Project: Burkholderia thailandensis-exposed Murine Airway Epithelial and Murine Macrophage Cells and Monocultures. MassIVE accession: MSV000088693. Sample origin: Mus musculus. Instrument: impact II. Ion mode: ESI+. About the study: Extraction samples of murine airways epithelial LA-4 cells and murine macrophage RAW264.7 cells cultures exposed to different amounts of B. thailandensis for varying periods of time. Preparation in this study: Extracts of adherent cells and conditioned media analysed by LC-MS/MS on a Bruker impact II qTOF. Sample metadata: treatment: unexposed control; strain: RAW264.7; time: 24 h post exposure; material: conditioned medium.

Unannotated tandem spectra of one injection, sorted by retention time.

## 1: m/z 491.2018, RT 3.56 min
strong (>30%): 160.0423
medium (5-30%): 114.0368 144.0651 162.0753 176.0707 217.0643 289.1394 335.1069 411.6835 491.2011

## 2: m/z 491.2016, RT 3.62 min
strong (>30%): 160.0422
medium (5-30%): 114.0366 144.0646 162.0755 176.0704 217.0640 289.1401 491.2008
weak (<5%): 335.1062

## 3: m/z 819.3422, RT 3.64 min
strong (>30%): 160.0425 162.0756 163.1077 176.0704 819.3442
medium (5-30%): 144.0647 193.0977 217.0640 289.1399 307.1505 335.1060 337.1401
weak (<5%): 102.0542

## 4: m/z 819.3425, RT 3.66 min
strong (>30%): 160.0424 163.1075 176.0704 819.3436
medium (5-30%): 144.0649 193.0971 217.0648 289.1392 307.1503 335.1074 337.1411

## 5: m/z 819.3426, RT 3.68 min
strong (>30%): 160.0423 162.0759 163.1077 176.0704 819.3419
medium (5-30%): 144.0656 193.0967 217.0634 289.1392 335.1050 337.1392

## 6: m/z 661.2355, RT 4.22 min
strong (>30%): 174.0578 309.1264
medium (5-30%): 128.0525 177.1015 353.1161
weak (<5%): 136.0752

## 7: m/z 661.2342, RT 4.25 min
strong (>30%): 174.0580 309.1269
medium (5-30%): 128.0523 160.0421 177.1021 263.1220 353.1166
weak (<5%): 136.0755

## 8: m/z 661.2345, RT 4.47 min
strong (>30%): 174.0578 309.1264
medium (5-30%): 128.0525 160.0426 177.1018 263.1209 353.1164
weak (<5%): 136.0757

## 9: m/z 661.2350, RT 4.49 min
strong (>30%): 174.0581 309.1266
medium (5-30%): 128.0527 136.0756 160.0425 177.1023 263.1211 353.1162

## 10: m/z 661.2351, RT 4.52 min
strong (>30%): 174.0582 309.1268
medium (5-30%): 128.0528 160.0423 177.1024 263.1209 353.1164
weak (<5%): 136.0755

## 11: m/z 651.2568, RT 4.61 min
strong (>30%): 160.0423 174.0581 309.1266 353.1160
medium (5-30%): 128.0520 177.1027 217.0640

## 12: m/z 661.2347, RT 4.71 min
strong (>30%): 174.0581 309.1267
medium (5-30%): 128.0526 160.0425 177.1021 263.1217 353.1164
weak (<5%): 136.0755

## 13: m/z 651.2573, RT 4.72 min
strong (>30%): 160.0427 174.0583 309.1266 353.1166
medium (5-30%): 128.0527 177.1026 217.0640

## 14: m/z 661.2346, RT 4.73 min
strong (>30%): 174.0580 309.1263
medium (5-30%): 128.0526 160.0423 177.1021 263.1210 353.1159
weak (<5%): 136.0755

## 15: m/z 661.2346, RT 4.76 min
strong (>30%): 174.0579 309.1263
medium (5-30%): 128.0524 136.0754 160.0424 177.1018 263.1208 310.1297 353.1160

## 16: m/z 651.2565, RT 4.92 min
strong (>30%): 160.0425 174.0582 309.1272 353.1169
medium (5-30%): 128.0524 136.0758 177.1024 217.0639

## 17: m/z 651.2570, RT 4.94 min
strong (>30%): 160.0424 174.0582 309.1268 353.1165
medium (5-30%): 128.0522 177.1025 217.0642 263.1214

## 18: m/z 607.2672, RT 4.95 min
strong (>30%): 174.0582 309.1269
medium (5-30%): 128.0524 136.0749 177.1021

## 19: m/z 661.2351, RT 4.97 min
strong (>30%): 174.0580 309.1265
medium (5-30%): 128.0525 160.0424 177.1021 263.1211 310.1298 353.1162
weak (<5%): 136.0754

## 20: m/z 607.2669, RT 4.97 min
strong (>30%): 174.0582 309.1267
medium (5-30%): 128.0529 177.1024
weak (<5%): 89.0599 136.0757

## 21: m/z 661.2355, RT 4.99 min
strong (>30%): 174.0580 309.1263
medium (5-30%): 128.0524 160.0424 177.1022 263.1215 310.1295 353.1163
weak (<5%): 136.0751

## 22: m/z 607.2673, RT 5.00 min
strong (>30%): 174.0580 309.1264
medium (5-30%): 128.0522 177.1030
weak (<5%): 89.0593 136.0756

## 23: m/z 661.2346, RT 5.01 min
strong (>30%): 174.0579 309.1265
medium (5-30%): 128.0526 160.0421 177.1023 263.1208 353.1161

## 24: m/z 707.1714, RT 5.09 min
strong (>30%): 160.0423 174.0580 309.1268 353.1163
medium (5-30%): 128.0526 136.0755 177.1022 217.0637 263.1217 354.1194
weak (<5%): 335.1053

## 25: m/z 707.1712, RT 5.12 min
strong (>30%): 160.0423 174.0582 309.1267 353.1162
medium (5-30%): 128.0526 136.0753 177.1019 217.0644 263.1208 354.1195

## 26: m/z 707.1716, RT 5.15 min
strong (>30%): 160.0423 174.0580 309.1265 353.1163
medium (5-30%): 128.0526 136.0752 177.1020 217.0637 263.1213 354.1192
weak (<5%): 335.1063

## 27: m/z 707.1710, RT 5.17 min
strong (>30%): 160.0423 174.0579 309.1267 353.1158
medium (5-30%): 128.0529 136.0756 177.1013 217.0631 263.1215 355.0634
weak (<5%): 335.1046

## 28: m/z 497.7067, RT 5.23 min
strong (>30%): 160.0425 337.1389
medium (5-30%): 114.0373 120.0802 163.1079 176.0702 193.0966 217.0641 319.1286 418.1899 497.7056
weak (<5%): 91.0534

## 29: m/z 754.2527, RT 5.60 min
strong (>30%): 160.0424 355.0628 577.2241
medium (5-30%): 162.0756 176.0708 217.0642 261.0216 335.1058 337.1398
weak (<5%): 658.2758

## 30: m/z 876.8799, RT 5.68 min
strong (>30%): 868.3676
medium (5-30%): 118.0860 175.1075 232.1285 289.1505 418.1914 504.1571
weak (<5%): 355.0640 519.2419
